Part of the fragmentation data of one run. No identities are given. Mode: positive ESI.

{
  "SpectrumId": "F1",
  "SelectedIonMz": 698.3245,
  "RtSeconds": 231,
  "ms2": [[167.079, 5], [183.145, 5], [212.104, 13], [217.080, 20], [218.086, 4], [229.154, 100], [230.160, 12], [288.122, 14], [343.198, 8], [423.227, 5], [440.252, 28], [441.257, 8]]
}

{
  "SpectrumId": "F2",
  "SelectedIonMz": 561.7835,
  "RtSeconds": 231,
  "ms2": [[133.059, 4], [136.076, 18], [213.087, 9], [217.137, 12], [218.134, 4], [229.155, 7], [230.114, 100], [231.117, 9], [235.145, 30], [245.128, 20], [263.142, 18], [337.220, 10], [360.200, 7], [365.218, 16], [366.221, 4]]
}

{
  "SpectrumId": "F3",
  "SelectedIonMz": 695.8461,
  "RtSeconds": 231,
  "ms2": [[212.103, 8], [217.082, 15], [229.154, 100], [230.111, 5], [230.155, 12], [288.118, 12], [423.234, 5], [440.248, 22], [441.250, 8], [647.291, 4]]
}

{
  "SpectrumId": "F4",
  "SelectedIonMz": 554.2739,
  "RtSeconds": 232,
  "ms2": [[117.076, 10], [136.076, 16], [213.089, 14], [217.131, 10], [230.113, 100], [231.096, 21], [231.115, 18], [232.119, 10], [235.144, 12], [244.130, 9], [252.132, 17], [263.138, 9], [337.223, 18], [338.228, 9], [360.194, 15], [365.218, 34], [366.220, 9], [399.198, 9]]
}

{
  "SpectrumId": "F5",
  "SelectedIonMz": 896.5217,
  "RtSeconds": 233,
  "ms2": [[116.070, 8], [226.117, 8], [229.154, 15], [230.115, 8], [244.132, 17], [342.198, 7], [428.210, 22], [455.275, 10], [472.283, 7], [490.679, 7], [583.324, 17], [653.421, 11], [698.393, 100], [699.390, 45], [781.447, 11], [781.486, 17], [782.463, 11], [896.522, 34]]
}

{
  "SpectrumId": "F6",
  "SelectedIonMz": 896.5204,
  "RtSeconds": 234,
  "ms2": [[199.145, 17], [213.120, 10], [229.153, 13], [230.116, 17], [244.129, 16], [245.133, 13], [341.180, 10], [342.183, 11], [428.215, 33], [455.271, 10], [496.266, 9], [644.327, 10], [698.387, 100], [699.392, 21], [700.406, 14], [781.452, 25], [782.470, 15], [896.528, 45]]
}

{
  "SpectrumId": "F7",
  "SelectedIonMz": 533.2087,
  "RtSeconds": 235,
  "ms2": [[84.043, 6], [104.055, 10], [111.046, 6], [116.069, 6], [137.038, 5], [146.029, 30], [183.147, 6], [184.039, 9], [215.145, 6], [229.066, 10], [229.155, 100], [230.162, 9], [245.128, 7], [277.067, 16], [327.052, 5], [341.197, 5], [376.662, 5], [408.173, 5]]
}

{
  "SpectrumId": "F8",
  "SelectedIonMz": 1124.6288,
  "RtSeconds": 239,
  "ms2": [[199.144, 3], [217.133, 3], [455.211, 3], [472.243, 5], [503.248, 3], [583.319, 3], [627.365, 3], [653.399, 5], [781.463, 19], [782.468, 8], [783.468, 3], [827.458, 3], [880.567, 5], [926.499, 27], [927.494, 15], [928.488, 5], [1053.107, 3], [1124.635, 100]]
}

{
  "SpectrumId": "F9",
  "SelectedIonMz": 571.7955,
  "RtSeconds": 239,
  "ms2": [[118.086, 19], [171.150, 71], [199.107, 26], [199.144, 68], [217.130, 17], [227.104, 31], [228.110, 11], [229.117, 25], [229.155, 35], [230.112, 63], [277.157, 11], [337.226, 14], [344.181, 100], [345.186, 26], [399.216, 11], [425.211, 13], [474.747, 36], [475.246, 18]]
}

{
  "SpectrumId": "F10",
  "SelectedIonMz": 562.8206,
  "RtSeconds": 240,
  "ms2": [[118.087, 15], [171.150, 52], [199.108, 39], [199.145, 33], [227.102, 60], [229.117, 15], [245.115, 18], [292.167, 11], [326.171, 17], [342.181, 18], [344.182, 100], [345.185, 15], [427.271, 9], [455.265, 33], [456.268, 9], [472.292, 15], [486.269, 11], [555.329, 10]]
}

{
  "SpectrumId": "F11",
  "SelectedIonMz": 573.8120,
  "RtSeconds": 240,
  "ms2": [[118.085, 13], [171.149, 77], [195.111, 13], [199.107, 29], [199.144, 68], [227.104, 59], [230.115, 20], [245.114, 12], [326.172, 18], [342.178, 10], [344.182, 100], [345.183, 13], [455.263, 25], [472.296, 9], [474.746, 48], [475.245, 38], [475.750, 9], [555.327, 10]]
}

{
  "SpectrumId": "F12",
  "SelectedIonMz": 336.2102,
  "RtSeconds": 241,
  "ms2": [[86.096, 14], [99.065, 7], [103.053, 9], [120.080, 100], [131.019, 6], [167.118, 24], [169.137, 8], [171.149, 30], [182.115, 6], [195.112, 23], [197.130, 16], [199.143, 21], [217.131, 29], [218.137, 7], [229.157, 6], [245.131, 8], [279.161, 9], [311.189, 7]]
}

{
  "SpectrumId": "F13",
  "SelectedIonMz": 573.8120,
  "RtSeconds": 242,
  "ms2": [[118.086, 13], [171.149, 83], [195.113, 12], [199.107, 27], [199.144, 68], [227.104, 48], [229.118, 15], [229.153, 16], [230.115, 25], [245.121, 14], [292.168, 12], [326.169, 14], [342.183, 12], [344.182, 100], [345.185, 22], [455.265, 17], [474.743, 55], [475.249, 30]]
}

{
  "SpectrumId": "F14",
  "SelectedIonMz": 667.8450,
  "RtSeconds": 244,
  "ms2": [[199.144, 5], [213.128, 4], [229.152, 8], [245.114, 18], [341.183, 11], [473.276, 100], [474.277, 10]]
}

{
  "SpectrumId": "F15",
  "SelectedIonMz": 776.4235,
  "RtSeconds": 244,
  "ms2": [[229.153, 5], [230.115, 7], [245.113, 100], [246.117, 5], [331.164, 5], [355.157, 4], [395.259, 8], [430.226, 4], [583.320, 10], [626.344, 8], [707.409, 8], [725.414, 24], [726.413, 10], [727.422, 6]]
}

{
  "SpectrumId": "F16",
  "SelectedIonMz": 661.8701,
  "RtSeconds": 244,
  "ms2": [[148.061, 5], [215.141, 4], [227.101, 5], [245.113, 100], [246.113, 10], [397.248, 9], [496.311, 11], [583.321, 11], [584.326, 8]]
}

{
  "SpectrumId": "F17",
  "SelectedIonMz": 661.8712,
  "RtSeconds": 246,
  "ms2": [[245.113, 100], [246.117, 14], [373.169, 4], [397.245, 6], [455.267, 4], [496.313, 10], [583.323, 11]]
}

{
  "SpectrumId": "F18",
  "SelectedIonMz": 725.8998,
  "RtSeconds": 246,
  "ms2": [[133.057, 5], [211.143, 7], [229.158, 8], [230.116, 10], [244.132, 6], [245.114, 100], [246.116, 18], [247.119, 7], [344.173, 7], [373.173, 5], [395.260, 9], [428.252, 5], [497.304, 5], [525.303, 10], [583.329, 8], [606.359, 9], [624.372, 22], [625.374, 14]]
}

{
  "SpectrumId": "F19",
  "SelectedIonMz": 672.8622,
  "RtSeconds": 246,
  "ms2": [[199.109, 5], [229.155, 8], [245.114, 100], [246.118, 12], [298.176, 6], [342.185, 6], [360.201, 4], [373.168, 7], [397.243, 17], [473.276, 58], [474.284, 18], [475.275, 8], [478.307, 5], [496.311, 10], [497.312, 7], [583.335, 9], [672.866, 6]]
}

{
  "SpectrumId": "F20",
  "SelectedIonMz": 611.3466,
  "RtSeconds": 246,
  "ms2": [[195.116, 9], [197.129, 4], [201.123, 6], [229.121, 7], [229.154, 7], [242.158, 5], [245.113, 100], [246.114, 12], [295.191, 5], [296.194, 7], [342.188, 5], [344.185, 13], [395.262, 10], [396.270, 4], [472.285, 4], [492.319, 6], [583.320, 17], [584.320, 7]]
}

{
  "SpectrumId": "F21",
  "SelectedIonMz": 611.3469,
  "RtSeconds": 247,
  "ms2": [[120.082, 5], [148.062, 5], [197.132, 6], [201.125, 9], [209.087, 6], [217.137, 5], [229.150, 4], [245.114, 100], [246.117, 7], [296.193, 14], [342.181, 4], [344.179, 5], [355.165, 5], [356.143, 6], [367.260, 4], [369.217, 4], [395.265, 10], [583.316, 16]]
}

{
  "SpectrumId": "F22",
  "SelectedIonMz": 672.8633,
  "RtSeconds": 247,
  "ms2": [[101.068, 7], [171.112, 7], [195.112, 7], [199.145, 8], [211.146, 8], [229.151, 8], [230.115, 9], [245.114, 95], [246.115, 25], [298.182, 9], [369.248, 6], [398.255, 6], [468.252, 7], [473.275, 100], [474.283, 30], [496.306, 17], [497.317, 10], [583.320, 10]]
}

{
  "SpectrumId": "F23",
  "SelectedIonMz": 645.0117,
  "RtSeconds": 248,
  "ms2": [[155.078, 45], [166.083, 43], [195.114, 48], [199.107, 60], [211.141, 43], [229.152, 100], [230.110, 72], [245.114, 71], [252.143, 52], [263.138, 54], [327.216, 48], [342.239, 52], [343.238, 43], [387.239, 71], [418.144, 67], [428.225, 45], [643.378, 94], [645.012, 82]]
}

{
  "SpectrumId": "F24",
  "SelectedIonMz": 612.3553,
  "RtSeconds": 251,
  "ms2": [[171.149, 36], [199.103, 9], [199.145, 71], [227.102, 49], [230.116, 10], [245.116, 40], [247.123, 13], [287.148, 11], [296.193, 11], [298.213, 24], [299.213, 10], [326.170, 10], [344.181, 100], [345.186, 27], [455.263, 9], [472.285, 9], [583.326, 41], [584.315, 10]]
}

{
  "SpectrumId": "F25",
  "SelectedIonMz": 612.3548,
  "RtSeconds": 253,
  "ms2": [[118.086, 11], [169.136, 12], [171.146, 25], [199.110, 29], [199.144, 100], [200.143, 12], [227.099, 52], [229.152, 19], [245.113, 37], [247.124, 10], [287.147, 12], [298.217, 28], [299.214, 10], [344.182, 92], [345.185, 18], [454.230, 13], [455.268, 16], [583.324, 47]]
}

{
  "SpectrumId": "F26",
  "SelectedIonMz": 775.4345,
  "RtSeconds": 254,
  "ms2": [[185.092, 7], [227.099, 16], [229.157, 9], [230.113, 10], [344.183, 100], [345.189, 22], [395.265, 11], [440.255, 6], [472.236, 8], [508.284, 7], [525.300, 12], [583.320, 15], [584.316, 6], [606.354, 13], [607.359, 8], [624.371, 48], [625.371, 19], [626.356, 6]]
}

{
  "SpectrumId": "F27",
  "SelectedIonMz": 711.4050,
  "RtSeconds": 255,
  "ms2": [[199.107, 6], [227.104, 31], [344.181, 100], [345.183, 18], [397.241, 11], [398.247, 4], [455.261, 4], [496.313, 24], [497.318, 8], [583.325, 17], [584.327, 5]]
}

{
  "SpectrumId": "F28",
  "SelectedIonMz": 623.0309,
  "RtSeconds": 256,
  "ms2": [[289.944, 5], [290.928, 5], [331.953, 7], [333.954, 4], [351.961, 9], [353.950, 5], [393.971, 22], [395.967, 4], [413.975, 11], [415.971, 10], [455.988, 19], [457.985, 4], [475.994, 16], [477.990, 37], [540.007, 79], [541.006, 13], [558.016, 27], [623.032, 100]]
}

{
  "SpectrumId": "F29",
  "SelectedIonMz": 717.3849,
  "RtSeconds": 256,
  "ms2": [[227.102, 23], [230.110, 10], [245.113, 70], [326.168, 10], [344.181, 100], [345.186, 19], [381.212, 14], [397.246, 18], [409.206, 11], [455.269, 11], [456.267, 10], [468.319, 11], [496.313, 23], [508.282, 23], [509.286, 12], [583.321, 31], [584.319, 14], [607.337, 11]]
}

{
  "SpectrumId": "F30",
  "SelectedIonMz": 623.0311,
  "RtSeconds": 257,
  "ms2": [[289.944, 7], [331.954, 12], [333.952, 4], [351.962, 7], [353.957, 6], [373.964, 5], [393.970, 26], [395.966, 5], [413.977, 13], [415.973, 16], [455.988, 20], [457.985, 5], [475.994, 28], [477.992, 41], [540.007, 100], [541.008, 13], [558.018, 33], [623.032, 92]]
}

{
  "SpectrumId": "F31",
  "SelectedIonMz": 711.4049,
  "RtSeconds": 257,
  "ms2": [[101.073, 5], [171.152, 4], [199.111, 11], [227.103, 28], [228.107, 6], [229.153, 5], [230.118, 5], [247.131, 6], [248.136, 4], [298.175, 12], [344.181, 100], [345.188, 20], [397.243, 5], [472.246, 6], [496.312, 22], [497.315, 5], [583.329, 12], [584.319, 8]]
}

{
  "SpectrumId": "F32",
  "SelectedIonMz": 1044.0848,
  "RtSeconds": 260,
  "ms2": [[215.141, 5], [245.114, 100], [246.116, 11], [356.154, 4], [373.166, 10], [374.171, 5], [427.280, 7], [442.245, 6], [583.329, 17], [827.429, 52], [828.433, 16], [829.435, 5], [830.435, 4], [927.490, 7], [983.517, 5], [1039.414, 4], [1041.541, 5], [1041.687, 4]]
}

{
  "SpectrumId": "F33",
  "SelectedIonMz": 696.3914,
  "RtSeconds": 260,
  "ms2": [[195.115, 5], [200.141, 17], [201.140, 7], [218.131, 6], [228.135, 10], [229.151, 7], [230.125, 6], [231.162, 5], [242.153, 6], [245.115, 100], [246.111, 7], [359.200, 5], [440.250, 5], [455.265, 12], [583.321, 19], [584.325, 6], [622.028, 19], [638.339, 5]]
}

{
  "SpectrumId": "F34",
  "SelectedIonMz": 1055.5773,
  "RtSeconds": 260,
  "ms2": [[245.113, 100], [246.111, 10], [279.133, 5], [373.167, 10], [383.241, 6], [582.848, 7], [644.012, 6], [645.029, 5], [694.037, 5], [821.173, 5], [827.432, 23], [828.443, 14], [829.455, 9], [919.372, 5], [1043.591, 7]]
}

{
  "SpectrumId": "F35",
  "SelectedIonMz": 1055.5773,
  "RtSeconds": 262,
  "ms2": [[245.114, 100], [246.115, 9], [355.140, 6], [583.313, 6], [827.429, 26], [828.420, 15], [829.443, 7], [926.495, 9], [990.929, 6], [1044.610, 6]]
}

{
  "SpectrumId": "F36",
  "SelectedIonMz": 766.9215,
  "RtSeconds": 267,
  "ms2": [[169.140, 12], [227.105, 29], [228.097, 9], [245.120, 9], [310.135, 10], [344.182, 100], [345.184, 11], [376.181, 9], [409.212, 26], [472.240, 9], [480.286, 18], [508.278, 67], [509.285, 22], [583.322, 24], [584.325, 16], [585.333, 9], [607.343, 30], [608.353, 14]]
}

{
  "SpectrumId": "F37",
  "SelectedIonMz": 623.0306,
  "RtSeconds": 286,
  "ms2": [[269.936, 5], [287.947, 5], [289.941, 7], [291.941, 5], [331.953, 10], [333.950, 5], [351.960, 9], [393.969, 21], [413.979, 12], [415.974, 17], [455.988, 19], [457.987, 6], [475.992, 24], [477.990, 42], [540.007, 100], [541.010, 11], [558.015, 34], [623.033, 96]]
}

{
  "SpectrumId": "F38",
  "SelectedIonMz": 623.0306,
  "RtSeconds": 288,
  "ms2": [[289.944, 5], [291.938, 5], [331.953, 12], [351.957, 7], [353.958, 6], [393.971, 21], [413.978, 13], [415.975, 13], [416.961, 4], [455.987, 21], [457.983, 8], [475.993, 20], [477.988, 39], [478.987, 6], [540.007, 100], [541.011, 15], [558.018, 28], [623.031, 80]]
}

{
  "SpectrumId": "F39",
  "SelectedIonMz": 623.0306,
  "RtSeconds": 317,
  "ms2": [[267.940, 4], [289.946, 8], [331.955, 11], [333.952, 4], [351.960, 8], [353.956, 5], [393.970, 19], [413.977, 13], [415.974, 9], [455.987, 15], [457.981, 6], [475.994, 20], [477.989, 36], [478.984, 6], [540.007, 100], [541.009, 12], [558.018, 30], [623.032, 100]]
}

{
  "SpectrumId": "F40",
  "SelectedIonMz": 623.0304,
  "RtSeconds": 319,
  "ms2": [[289.945, 7], [331.955, 10], [351.961, 7], [353.957, 5], [393.971, 18], [395.963, 6], [413.978, 13], [415.973, 14], [455.988, 18], [457.982, 5], [475.995, 18], [477.989, 40], [540.007, 97], [541.010, 11], [558.018, 27], [623.033, 100]]
}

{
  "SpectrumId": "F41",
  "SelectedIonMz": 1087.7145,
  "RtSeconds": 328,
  "ms2": [[566.345, 100], [567.347, 39], [568.353, 8], [1087.714, 26]]
}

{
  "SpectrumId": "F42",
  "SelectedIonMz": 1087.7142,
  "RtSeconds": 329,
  "ms2": [[544.354, 5], [566.344, 100], [567.345, 46], [568.359, 7], [1087.719, 34]]
}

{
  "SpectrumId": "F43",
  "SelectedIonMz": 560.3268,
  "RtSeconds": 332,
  "ms2": [[214.079, 6], [506.297, 5], [542.296, 7], [542.335, 7], [543.318, 6], [544.383, 6], [560.327, 100]]
}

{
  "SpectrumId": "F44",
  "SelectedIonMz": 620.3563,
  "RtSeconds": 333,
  "ms2": [[125.991, 5], [289.945, 5], [292.926, 4], [331.954, 11], [351.961, 8], [393.972, 23], [395.962, 5], [413.978, 10], [415.973, 11], [416.956, 5], [455.987, 14], [457.983, 6], [475.996, 16], [477.989, 35], [540.006, 100], [541.006, 9], [558.017, 28]]
}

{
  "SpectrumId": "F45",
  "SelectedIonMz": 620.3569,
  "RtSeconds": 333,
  "ms2": [[289.941, 5], [331.955, 11], [351.961, 6], [353.957, 6], [393.971, 15], [395.965, 4], [413.974, 14], [415.971, 10], [455.987, 14], [457.983, 7], [475.993, 18], [477.988, 39], [478.985, 4], [540.005, 100], [541.007, 10], [558.016, 29], [559.023, 5]]
}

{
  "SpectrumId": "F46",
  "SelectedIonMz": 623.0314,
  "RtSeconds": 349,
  "ms2": [[125.992, 5], [269.938, 5], [289.946, 6], [291.937, 5], [331.954, 11], [351.961, 7], [353.957, 7], [393.971, 15], [413.975, 11], [415.971, 11], [455.989, 17], [475.991, 18], [477.988, 38], [540.006, 84], [541.010, 9], [558.018, 24], [559.019, 5], [623.032, 100]]
}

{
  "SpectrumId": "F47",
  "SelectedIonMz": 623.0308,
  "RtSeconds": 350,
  "ms2": [[269.938, 6], [331.953, 8], [351.960, 6], [353.956, 4], [393.973, 21], [395.968, 5], [413.980, 12], [415.975, 14], [455.990, 14], [457.981, 6], [475.996, 17], [477.989, 34], [478.988, 5], [540.008, 97], [541.010, 11], [558.018, 32], [559.029, 5], [623.035, 100]]
}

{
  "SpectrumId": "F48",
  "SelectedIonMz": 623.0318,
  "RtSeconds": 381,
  "ms2": [[125.993, 5], [289.941, 5], [331.954, 11], [333.952, 5], [351.956, 5], [353.956, 5], [393.972, 20], [413.976, 10], [415.972, 15], [455.988, 19], [457.979, 7], [475.993, 16], [477.990, 40], [478.989, 4], [540.008, 100], [541.012, 12], [558.017, 29], [623.032, 95]]
}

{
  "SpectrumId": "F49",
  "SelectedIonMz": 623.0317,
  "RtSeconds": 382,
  "ms2": [[125.991, 5], [269.935, 5], [311.946, 5], [331.956, 11], [351.961, 8], [393.970, 23], [413.977, 14], [415.972, 12], [455.987, 18], [457.985, 6], [475.995, 20], [477.989, 37], [478.989, 5], [540.006, 100], [541.008, 11], [558.015, 31], [559.022, 5], [623.032, 88]]
}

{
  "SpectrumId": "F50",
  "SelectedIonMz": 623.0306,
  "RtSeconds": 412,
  "ms2": [[289.947, 7], [331.956, 12], [351.959, 9], [373.964, 5], [393.970, 14], [413.980, 15], [415.974, 17], [455.988, 16], [475.996, 19], [477.990, 38], [478.988, 4], [540.007, 100], [541.008, 10], [558.016, 26], [623.032, 89]]
}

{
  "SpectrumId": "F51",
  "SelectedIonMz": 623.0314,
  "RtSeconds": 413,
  "ms2": [[289.941, 6], [291.938, 6], [331.955, 13], [351.958, 8], [373.964, 6], [393.973, 19], [413.976, 12], [415.974, 16], [455.987, 24], [457.980, 7], [475.992, 22], [477.988, 40], [478.989, 5], [540.004, 100], [541.007, 10], [558.014, 29], [559.019, 5], [623.030, 98]]
}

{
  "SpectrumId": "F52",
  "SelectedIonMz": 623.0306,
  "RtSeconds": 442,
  "ms2": [[248.983, 5], [287.944, 6], [289.946, 9], [291.936, 6], [331.955, 10], [351.963, 10], [353.959, 7], [393.972, 28], [395.972, 6], [413.980, 17], [415.970, 16], [455.987, 20], [475.994, 23], [477.991, 46], [540.006, 100], [541.011, 9], [558.018, 31], [623.031, 93]]
}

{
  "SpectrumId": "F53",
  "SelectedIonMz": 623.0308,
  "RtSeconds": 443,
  "ms2": [[125.992, 6], [289.944, 9], [331.955, 10], [333.943, 4], [351.962, 8], [352.943, 5], [393.970, 30], [413.976, 15], [415.973, 19], [455.990, 17], [457.984, 7], [475.996, 19], [477.991, 39], [478.988, 7], [540.007, 99], [541.005, 12], [558.015, 31], [623.032, 100]]
}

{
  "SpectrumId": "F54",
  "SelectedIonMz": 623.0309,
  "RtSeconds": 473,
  "ms2": [[331.952, 11], [351.960, 10], [353.959, 6], [373.967, 5], [391.974, 5], [393.972, 22], [413.977, 16], [415.970, 16], [455.990, 20], [457.984, 9], [475.991, 23], [477.992, 43], [478.967, 6], [540.007, 97], [541.005, 14], [558.020, 27], [559.020, 6], [623.031, 100]]
}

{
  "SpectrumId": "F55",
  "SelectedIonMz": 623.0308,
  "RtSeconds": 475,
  "ms2": [[269.934, 6], [274.933, 5], [289.938, 5], [290.928, 4], [331.954, 9], [351.962, 7], [353.953, 7], [393.970, 21], [413.979, 10], [415.971, 12], [455.987, 16], [475.994, 23], [477.988, 41], [540.005, 100], [541.006, 10], [558.013, 26], [623.031, 82]]
}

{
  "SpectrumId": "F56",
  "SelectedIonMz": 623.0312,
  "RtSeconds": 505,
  "ms2": [[289.939, 5], [290.937, 7], [331.955, 14], [351.959, 8], [353.957, 5], [373.965, 5], [393.972, 21], [395.971, 7], [413.977, 14], [415.971, 17], [455.990, 17], [475.994, 20], [477.985, 41], [478.987, 9], [540.006, 100], [541.003, 15], [558.016, 38], [623.031, 98]]
}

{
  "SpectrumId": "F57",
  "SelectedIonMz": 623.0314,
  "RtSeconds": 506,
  "ms2": [[287.948, 4], [289.945, 6], [292.917, 4], [331.956, 10], [333.955, 4], [351.956, 8], [352.941, 5], [393.971, 18], [413.977, 12], [415.974, 9], [455.984, 19], [475.992, 19], [477.990, 39], [478.992, 4], [540.006, 100], [541.009, 18], [558.018, 33], [623.032, 97]]
}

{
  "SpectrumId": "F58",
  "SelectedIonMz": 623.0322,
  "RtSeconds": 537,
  "ms2": [[125.993, 6], [269.940, 7], [289.946, 8], [331.952, 14], [351.960, 8], [353.956, 6], [393.971, 32], [413.978, 13], [415.971, 14], [455.984, 23], [457.979, 5], [475.995, 15], [477.990, 37], [478.987, 6], [540.007, 90], [541.009, 13], [558.016, 28], [623.033, 100]]
}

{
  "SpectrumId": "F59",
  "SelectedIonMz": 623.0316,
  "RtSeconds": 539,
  "ms2": [[245.939, 5], [289.948, 6], [291.939, 6], [331.955, 11], [351.961, 8], [373.962, 5], [393.972, 18], [395.969, 7], [413.976, 15], [415.971, 15], [455.986, 23], [475.996, 20], [477.990, 44], [540.005, 96], [541.011, 14], [558.015, 38], [559.017, 6], [623.030, 100]]
}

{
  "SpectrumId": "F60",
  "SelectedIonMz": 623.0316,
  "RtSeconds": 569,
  "ms2": [[289.942, 6], [291.939, 6], [331.954, 10], [351.960, 9], [353.953, 5], [393.970, 18], [395.967, 6], [413.977, 17], [415.971, 13], [455.987, 19], [457.985, 6], [475.994, 22], [477.990, 36], [478.990, 5], [540.006, 97], [541.007, 13], [558.017, 31], [623.031, 100]]
}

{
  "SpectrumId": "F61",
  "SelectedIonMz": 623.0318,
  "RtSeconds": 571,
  "ms2": [[204.974, 5], [289.945, 6], [291.938, 6], [331.953, 11], [351.956, 8], [371.968, 5], [393.968, 20], [413.976, 10], [415.973, 13], [455.987, 15], [457.986, 7], [475.992, 21], [477.991, 27], [540.007, 85], [541.006, 11], [558.017, 33], [559.021, 4], [623.032, 100]]
}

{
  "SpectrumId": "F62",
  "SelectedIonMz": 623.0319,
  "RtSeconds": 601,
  "ms2": [[289.943, 6], [290.924, 4], [331.953, 13], [351.962, 6], [353.952, 4], [393.970, 18], [413.976, 13], [415.974, 16], [455.989, 16], [457.983, 7], [475.993, 21], [477.990, 41], [478.990, 6], [540.006, 98], [541.009, 13], [558.018, 31], [623.032, 100]]
}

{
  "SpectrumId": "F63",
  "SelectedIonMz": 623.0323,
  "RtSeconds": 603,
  "ms2": [[289.946, 4], [291.939, 5], [331.954, 13], [351.958, 8], [353.956, 7], [373.967, 5], [393.970, 17], [395.970, 5], [413.974, 11], [415.972, 14], [455.989, 15], [457.981, 7], [475.996, 22], [477.989, 41], [540.006, 100], [541.006, 14], [558.018, 30], [623.032, 99]]
}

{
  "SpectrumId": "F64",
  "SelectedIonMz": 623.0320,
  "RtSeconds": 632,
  "ms2": [[289.943, 5], [291.938, 6], [331.956, 11], [351.962, 6], [353.958, 5], [393.973, 19], [395.966, 5], [413.975, 12], [415.974, 12], [455.989, 18], [457.985, 6], [475.996, 21], [477.989, 38], [478.987, 5], [540.006, 95], [541.010, 12], [558.018, 34], [623.032, 100]]
}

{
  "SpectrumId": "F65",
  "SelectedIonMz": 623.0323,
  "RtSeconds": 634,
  "ms2": [[289.943, 6], [331.954, 9], [351.958, 9], [353.957, 5], [393.973, 20], [395.966, 6], [413.975, 12], [415.973, 13], [455.987, 18], [457.979, 7], [475.994, 22], [477.989, 41], [540.006, 98], [541.007, 11], [558.016, 31], [559.020, 5], [623.031, 100]]
}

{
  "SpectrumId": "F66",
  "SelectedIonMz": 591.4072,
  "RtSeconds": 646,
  "ms2": [[93.070, 11], [95.083, 7], [107.082, 9], [115.967, 9], [133.975, 13], [149.133, 13], [158.985, 8], [163.151, 9], [192.976, 7], [309.325, 30], [310.312, 59], [327.337, 19], [425.162, 8], [425.205, 10], [588.544, 25], [589.407, 7], [589.562, 9], [591.410, 100]]
}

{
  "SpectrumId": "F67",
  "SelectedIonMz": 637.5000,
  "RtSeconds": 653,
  "ms2": [[115.033, 5], [177.114, 5], [180.057, 6], [197.063, 6], [211.211, 8], [234.034, 6], [326.238, 10], [443.300, 6], [635.436, 14], [637.507, 100]]
}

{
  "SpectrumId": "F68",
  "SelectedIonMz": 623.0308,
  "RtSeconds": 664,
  "ms2": [[289.942, 8], [290.926, 6], [291.934, 5], [329.955, 4], [331.958, 9], [351.965, 10], [393.975, 15], [413.976, 14], [415.972, 9], [455.984, 14], [457.976, 6], [475.994, 19], [477.991, 33], [478.979, 5], [540.006, 100], [541.013, 8], [558.017, 30], [623.030, 86]]
}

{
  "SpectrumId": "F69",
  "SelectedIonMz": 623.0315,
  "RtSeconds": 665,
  "ms2": [[125.991, 5], [289.943, 6], [291.939, 5], [331.952, 12], [351.962, 8], [352.942, 5], [353.955, 7], [393.972, 21], [413.980, 12], [415.974, 12], [455.988, 22], [457.983, 5], [475.996, 19], [477.992, 39], [540.005, 89], [541.010, 11], [558.018, 32], [623.034, 100]]
}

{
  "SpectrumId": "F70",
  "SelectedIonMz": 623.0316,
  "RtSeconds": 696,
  "ms2": [[125.993, 5], [287.949, 6], [290.933, 6], [291.939, 6], [331.964, 10], [351.959, 10], [393.973, 17], [413.974, 18], [415.975, 14], [455.988, 17], [475.987, 16], [477.988, 29], [540.006, 93], [541.022, 9], [558.018, 16], [621.392, 7], [621.427, 6], [623.033, 100]]
}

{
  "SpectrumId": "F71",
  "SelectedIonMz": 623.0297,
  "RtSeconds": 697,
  "ms2": [[287.955, 6], [290.925, 7], [291.937, 6], [331.958, 11], [333.960, 10], [352.022, 7], [353.952, 7], [393.971, 19], [413.976, 20], [453.210, 9], [455.984, 21], [475.987, 20], [477.991, 39], [540.010, 100], [541.016, 12], [558.022, 25], [621.413, 9], [623.031, 100]]
}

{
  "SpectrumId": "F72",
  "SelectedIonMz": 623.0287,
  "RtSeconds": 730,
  "ms2": [[135.006, 31], [176.064, 41], [239.055, 25], [283.022, 30], [393.961, 25], [411.976, 23], [540.002, 65], [621.414, 100]]
}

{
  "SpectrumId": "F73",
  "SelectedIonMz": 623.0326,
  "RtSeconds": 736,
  "ms2": [[168.001, 43], [176.072, 48], [236.931, 64], [278.970, 40], [283.175, 37], [351.969, 50], [395.954, 36], [454.220, 39], [455.994, 60], [457.985, 88], [539.930, 39], [540.002, 55], [602.027, 39], [621.408, 49], [623.026, 100]]
}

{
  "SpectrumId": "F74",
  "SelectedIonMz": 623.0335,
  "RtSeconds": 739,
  "ms2": [[146.911, 30], [149.135, 30], [226.943, 54], [267.945, 29], [453.207, 45], [455.985, 53], [477.983, 72], [540.023, 91], [556.249, 28], [621.396, 96], [623.040, 100]]
}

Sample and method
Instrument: maXis
Time: 24 h
Setting: bioreactor
Treatment: Leucochoic acid
Project: Bile Acid Bioreactor Samples
Accession: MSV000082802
